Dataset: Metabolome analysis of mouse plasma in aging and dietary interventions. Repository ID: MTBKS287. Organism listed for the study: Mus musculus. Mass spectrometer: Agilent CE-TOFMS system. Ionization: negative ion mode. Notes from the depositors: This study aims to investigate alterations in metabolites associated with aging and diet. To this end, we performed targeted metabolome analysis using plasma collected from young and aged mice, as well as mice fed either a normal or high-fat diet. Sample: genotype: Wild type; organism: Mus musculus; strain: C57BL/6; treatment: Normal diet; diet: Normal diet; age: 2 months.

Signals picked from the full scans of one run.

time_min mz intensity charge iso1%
19.93 92.649 1.6e3 - -
19.94 120.626 3.3e3 - -
19.95 92.279 3.8e3 - -
19.96 58.766 4.3e3 - -
19.96 121.387 1.9e3 - -
19.97 62.026 2.4e3 - -
19.97 194.984 2.4e3 - -
19.97 61.810 1.5e3 - -
19.98 60.166 6.9e3 - -
19.99 59.877 8.9e3 - -
19.99 65.997 1.5e3 - -
20.01 92.190 5.1e3 - -
20.01 118.717 1.7e3 - -
20.02 92.133 1.0e4 - -
20.02 60.274 5.7e3 - -
20.03 60.509 4.0e3 - -
20.03 150.048 1.5e3 - -
20.05 121.458 1.8e3 - -
20.06 60.410 4.5e3 - -
20.06 60.582 3.4e3 - -
20.07 94.017 4.5e3 - -
20.07 61.226 2.2e3 - -
20.07 118.236 2.0e3 - -
20.09 77.996 4.3e3 - -
20.09 60.881 2.6e3 - -
20.11 118.552 1.7e3 - -
20.11 121.765 1.4e3 - -
20.12 59.878 8.5e3 - -
20.13 118.857 1.5e3 - -
20.13 150.043 1.5e3 - -
20.14 194.989 2.3e3 - -
20.14 92.503 2.0e3 - -
20.14 118.730 1.7e3 - -
20.15 60.767 2.9e3 - -
20.16 118.635 1.7e3 - -
20.16 61.618 1.6e3 - -
20.16 121.650 1.5e3 - -
20.17 122.046 3.1e3 - -
20.18 60.283 5.6e3 - -
20.21 120.172 7.2e3 - -
20.21 60.202 6.2e3 - -
20.21 121.284 2.1e3 - -
20.21 121.676 1.5e3 - -
20.21 121.804 1.4e3 - -
20.22 120.702 3.0e3 - -
20.22 120.926 2.4e3 - -
20.22 118.273 2.0e3 - -
20.22 118.299 1.9e3 - -
20.23 121.329 2.1e3 - -
20.23 92.582 1.8e3 - -
20.24 60.184 6.8e3 - -
20.24 94.995 1.6e3 - -
20.24 121.637 1.5e3 - -
20.25 122.041 2.4e3 - -
20.26 194.984 2.5e3 - -
20.27 121.509 1.8e3 - -
20.28 61.327 2.1e3 - -
20.30 58.700 4.1e3 - -
20.30 120.887 2.7e3 - -
20.31 60.505 4.3e3 - -
20.31 92.336 3.0e3 - -
20.31 89.024 1.5e3 - -
20.33 61.719 1.4e3 - -
20.34 118.337 1.8e3 - -
20.34 61.755 1.5e3 - -
20.38 60.382 4.8e3 - -
20.38 92.548 1.9e3 - -
20.40 118.603 1.8e3 - -
20.40 118.678 1.8e3 - -
20.40 118.761 1.5e3 - -
20.41 59.959 7.3e3 - -
20.41 60.301 5.4e3 - -
20.41 60.527 4.1e3 - -
20.41 120.804 2.7e3 - -
20.41 144.991 2.1e3 - -
20.41 66.000 1.6e3 - -
20.42 58.767 4.6e3 - -
20.42 118.394 2.0e3 - -
20.43 60.184 6.8e3 - -
20.43 60.233 6.1e3 - -
20.43 60.672 3.4e3 - -
20.43 60.963 2.4e3 - -
20.43 118.425 1.9e3 - -
20.43 61.682 1.5e3 - -
20.44 59.904 7.9e3 - -
20.44 60.845 2.7e3 - -
20.44 61.563 1.9e3 - -
20.45 92.246 4.3e3 - -
20.45 61.094 3.3e3 - -
20.45 60.863 2.7e3 - -
20.46 89.024 1.6e3 - -
20.47 118.818 1.5e3 - -
20.47 150.048 1.4e3 - -
20.51 92.621 1.7e3 - -
20.52 123.992 1.8e3 - -
20.52 94.991 1.6e3 - -
20.54 92.190 4.9e3 - -
20.55 120.638 3.3e3 - -
20.56 60.591 3.5e3 - -
20.56 61.719 1.6e3 - -
20.57 120.536 3.7e3 - -
20.57 199.174 2.8e3 - -
20.57 120.792 2.7e3 - -
20.57 144.991 2.2e3 - -
20.57 118.457 1.9e3 - -
20.60 58.709 4.1e3 - -
20.60 121.598 1.7e3 - -
20.60 180.087 1.4e3 - -
20.61 60.184 6.7e3 - -
20.61 60.202 6.1e3 - -
20.61 134.047 2.4e3 - -
20.61 61.755 1.5e3 - -
20.61 117.971 1.5e3 - -
20.61 92.660 1.4e3 - -
20.63 118.362 1.9e3 - -
20.63 342.086 1.6e3 - -
20.64 120.173 7.4e3 - -
20.64 61.564 1.7e3 - -
20.64 118.869 1.6e3 - -
20.65 121.329 2.0e3 - -
20.66 60.731 3.0e3 - -
20.68 60.166 6.9e3 - -
20.68 118.958 1.7e3 - -
20.70 60.202 6.4e3 - -
20.71 58.700 4.0e3 - -
20.71 144.995 2.0e3 - -
20.73 61.623 1.6e3 - -
20.74 60.672 3.3e3 - -
20.74 94.991 1.8e3 - -
20.76 91.035 1.9e3 - -
20.76 682.030 1.5e3 - -
20.77 118.141 2.0e3 - -
20.77 121.740 1.5e3 - -
20.77 89.028 1.4e3 - -
20.79 118.185 2.1e3 - -
20.79 118.400 1.8e3 - -
20.79 121.714 1.4e3 - -
20.80 119.988 6.2e3 - -
20.80 124.035 1.8e3 - -
20.80 118.824 1.7e3 - -
20.81 59.832 9.4e3 - -
20.82 60.121 8.8e3 - -
20.83 60.437 4.3e3 - -
20.84 119.937 6.7e3 - -
20.84 92.314 3.5e3 - -
20.84 60.799 2.9e3 - -
20.85 61.431 1.9e3 - -
20.86 61.094 3.0e3 - -
20.86 60.963 2.5e3 - -
20.86 61.454 1.9e3 - -
20.86 121.393 1.8e3 - -
20.87 60.148 7.3e3 - -
20.87 121.233 2.3e3 - -
20.89 60.527 3.8e3 - -
20.90 60.184 6.7e3 - -
20.90 62.024 2.3e3 - -
20.91 60.347 5.0e3 - -
20.91 92.219 4.5e3 - -
20.91 60.826 2.8e3 - -
20.91 118.464 1.9e3 - -
20.92 120.728 3.1e3 - -
20.92 60.927 2.7e3 - -
20.92 118.603 1.9e3 - -
20.94 307.113 2.6e3 - -
20.94 118.179 2.0e3 - -
20.95 121.509 1.7e3 - -
20.96 120.172 7.4e3 - -
20.96 120.421 4.2e3 - -
20.96 61.112 3.0e3 - -
20.96 144.991 2.0e3 - -
20.96 61.354 1.9e3 - -
20.99 121.317 2.0e3 - -
20.99 61.500 1.7e3 - -
21.00 120.971 2.4e3 - -
21.00 118.343 2.0e3 - -
21.01 119.688 1.1e4 - -
21.01 118.748 1.7e3 - -
21.02 118.780 1.7e3 - -
21.03 118.394 2.1e3 - -
21.04 59.954 7.9e3 - -
21.04 58.972 4.2e3 - -
21.04 120.511 3.8e3 - -
21.05 61.340 1.9e3 - -
21.05 294.982 1.8e3 - -
21.07 120.173 7.4e3 - -
21.07 60.206 6.3e3 - -
21.07 60.953 2.5e3 - -
21.07 121.355 1.9e3 - -
21.07 61.454 1.8e3 - -
21.07 682.023 1.8e3 - -
21.09 77.997 4.2e3 - -
21.10 60.166 7.2e3 - -
21.11 92.191 5.1e3 - -
21.11 92.313 3.4e3 - -
21.11 60.926 2.5e3 - -
21.12 60.252 5.7e3 - -
21.12 61.436 1.9e3 - -
21.12 72.995 1.5e3 - -
21.14 144.996 1.7e3 - -
21.15 61.737 1.5e3 - -
21.17 61.618 1.7e3 - -
21.19 60.582 3.6e3 - -
21.19 194.984 2.2e3 - -
21.19 137.043 2.1e3 - -
21.20 61.171 2.5e3 - -
21.20 61.637 1.6e3 - -
21.21 60.116 8.9e3 - -
21.21 60.378 4.7e3 - -
21.21 144.991 2.3e3 - -
21.21 61.299 2.2e3 - -
21.22 92.133 1.1e4 - -
21.22 58.589 3.3e3 - -
21.22 120.747 2.9e3 - -
21.23 121.349 2.0e3 - -
21.24 58.749 4.3e3 - -
21.25 60.351 5.1e3 - -
21.25 121.791 1.5e3 - -
21.26 120.990 2.4e3 - -
21.26 94.991 1.6e3 - -
21.28 58.633 3.6e3 - -
21.28 75.980 2.6e3 - -
21.28 118.180 1.9e3 - -
21.28 118.590 1.9e3 - -
21.28 121.830 1.5e3 - -
21.29 61.267 2.2e3 - -
21.29 61.673 1.6e3 - -
21.30 61.463 1.9e3 - -
21.31 60.473 4.1e3 - -
21.31 123.993 1.9e3 - -
21.32 60.292 5.3e3 - -
21.32 60.401 4.5e3 - -
21.32 58.972 4.5e3 - -
21.32 118.971 1.7e3 - -
21.32 61.920 1.5e3 - -
21.33 120.370 4.6e3 - -
21.33 58.785 4.1e3 - -
21.33 144.996 1.9e3 - -
21.34 92.649 1.6e3 - -
21.35 120.792 2.7e3 - -
21.38 119.975 6.8e3 - -
21.38 61.358 2.0e3 - -
21.38 121.637 1.7e3 - -
21.40 60.482 4.2e3 - -
21.42 60.184 6.9e3 - -
21.42 120.715 3.0e3 - -
21.43 60.310 5.4e3 - -
21.43 61.090 3.3e3 - -
21.43 60.899 2.6e3 - -
21.43 121.663 1.6e3 - -
21.44 61.112 2.7e3 - -
21.44 61.163 2.4e3 - -
21.44 61.449 1.8e3 - -
21.48 118.426 1.8e3 - -
21.48 123.990 1.7e3 - -
21.49 92.162 5.8e3 - -
21.49 61.655 1.5e3 - -
21.49 121.759 1.5e3 - -
21.49 150.043 1.4e3 - -
21.50 60.143 7.6e3 - -
21.50 121.496 1.7e3 - -
21.50 117.971 1.5e3 - -
21.51 682.023 1.7e3 - -
21.51 118.965 1.7e3 - -
21.52 60.148 7.1e3 - -
21.52 121.547 1.7e3 - -
21.54 60.292 5.5e3 - -
21.55 60.337 4.9e3 - -
21.55 58.941 4.8e3 - -
21.55 61.856 1.5e3 - -
21.56 60.881 2.7e3 - -
21.56 61.445 2.0e3 - -
21.59 60.121 8.9e3 - -
21.59 120.753 2.9e3 - -
21.60 144.991 2.2e3 - -
21.62 60.319 5.1e3 - -
21.62 60.378 4.7e3 - -
21.62 120.702 3.0e3 - -
21.62 65.999 1.5e3 - -
21.63 120.173 7.3e3 - -
21.63 121.419 2.0e3 - -
21.63 123.990 1.8e3 - -
21.66 60.292 5.4e3 - -
21.66 60.509 3.9e3 - -
21.66 60.573 3.9e3 - -
21.66 124.040 1.6e3 - -
21.68 60.202 6.2e3 - -
21.68 60.437 4.4e3 - -
21.68 92.492 2.1e3 - -
21.68 118.971 1.7e3 - -
21.69 60.166 6.7e3 - -
21.69 120.248 6.2e3 - -
21.70 123.994 1.8e3 - -
21.73 121.406 2.0e3 - -
21.74 58.937 4.8e3 - -
21.74 58.967 4.7e3 - -
21.75 194.984 2.3e3 - -
21.75 118.223 1.9e3 - -
21.78 61.413 2.0e3 - -
21.78 123.994 1.8e3 - -
21.79 58.740 4.1e3 - -
21.79 118.501 1.9e3 - -
21.79 118.730 1.6e3 - -
21.80 120.191 7.1e3 - -
21.80 60.184 6.8e3 - -
21.80 121.207 2.3e3 - -
21.80 121.278 2.1e3 - -
21.80 61.609 1.6e3 - -
21.81 92.224 4.1e3 - -
21.81 94.991 1.7e3 - -
21.81 118.888 1.5e3 - -
21.82 121.175 2.4e3 - -
21.82 61.272 2.2e3 - -
21.82 121.393 2.0e3 - -
21.82 61.627 1.6e3 - -
21.83 121.323 2.0e3 - -
21.84 77.022 1.6e3 - -
21.85 92.408 2.8e3 - -
21.87 123.989 1.9e3 - -
21.89 92.313 3.3e3 - -
21.90 118.596 1.7e3 - -
21.91 120.173 7.4e3 - -
21.92 120.421 4.3e3 - -
21.94 77.996 4.6e3 - -
21.94 194.989 2.4e3 - -
21.94 92.604 1.7e3 - -
21.95 118.831 1.7e3 - -
21.95 121.726 1.5e3 - -
21.97 58.976 4.1e3 - -
21.97 61.090 3.1e3 - -
21.97 120.791 2.8e3 - -
21.98 61.417 2.1e3 - -
21.98 118.009 1.6e3 - -
21.99 61.345 2.1e3 - -
22.00 60.410 4.6e3 - -
22.00 62.028 2.5e3 - -
22.00 61.509 1.7e3 - -
22.01 61.304 2.4e3 - -
22.01 344.977 1.4e3 - -
22.02 118.400 2.0e3 - -
22.02 61.371 2.0e3 - -
22.03 120.173 6.9e3 - -
22.03 144.995 2.2e3 - -
22.04 123.992 1.8e3 - -
22.05 119.988 6.0e3 - -
22.05 62.024 2.2e3 - -
22.08 61.121 2.7e3 - -
22.08 150.048 1.4e3 - -
22.09 60.112 8.8e3 - -
22.09 60.287 5.6e3 - -
22.09 120.281 5.4e3 - -
22.09 120.625 3.3e3 - -
22.09 118.065 2.1e3 - -
22.09 137.043 1.8e3 - -
22.09 124.035 1.7e3 - -
22.10 92.191 4.9e3 - -
22.10 60.681 3.3e3 - -
22.13 58.896 4.2e3 - -
22.13 92.268 3.9e3 - -
22.13 120.888 2.5e3 - -
22.14 60.346 4.9e3 - -
22.14 58.736 4.3e3 - -
22.14 118.470 1.9e3 - -
22.14 61.390 1.9e3 - -
22.15 118.921 1.8e3 - -
22.17 94.016 4.8e3 - -
22.17 60.963 2.5e3 - -
22.17 61.327 2.0e3 - -
22.17 91.035 1.7e3 - -
22.17 118.964 1.6e3 - -
22.18 60.206 6.2e3 - -
22.19 61.783 1.5e3 - -
22.19 150.043 1.4e3 - -
22.20 121.227 2.2e3 - -
22.20 118.135 2.0e3 - -
22.20 666.025 1.5e3 - -
22.20 65.998 1.4e3 - -
22.21 89.024 1.4e3 - -
22.24 92.594 1.7e3 - -
22.24 61.673 1.5e3 - -
22.25 58.651 3.8e3 - -
22.25 118.933 1.6e3 - -
22.25 61.577 1.6e3 - -
22.27 60.292 5.4e3 - -
22.28 120.574 3.4e3 - -
22.28 60.944 2.4e3 - -
22.28 62.028 2.3e3 - -
22.29 60.704 3.2e3 - -
22.29 61.285 2.0e3 - -
22.29 118.958 1.9e3 - -
22.29 61.509 1.8e3 - -
22.30 120.172 7.2e3 - -
22.30 60.184 7.0e3 - -
22.30 61.113 2.6e3 - -
22.30 121.175 2.4e3 - -
22.30 144.996 2.1e3 - -
22.30 118.628 1.8e3 - -
22.31 61.299 2.1e3 - -
22.31 121.644 1.6e3 - -
22.31 61.815 1.4e3 - -
22.32 120.689 3.1e3 - -
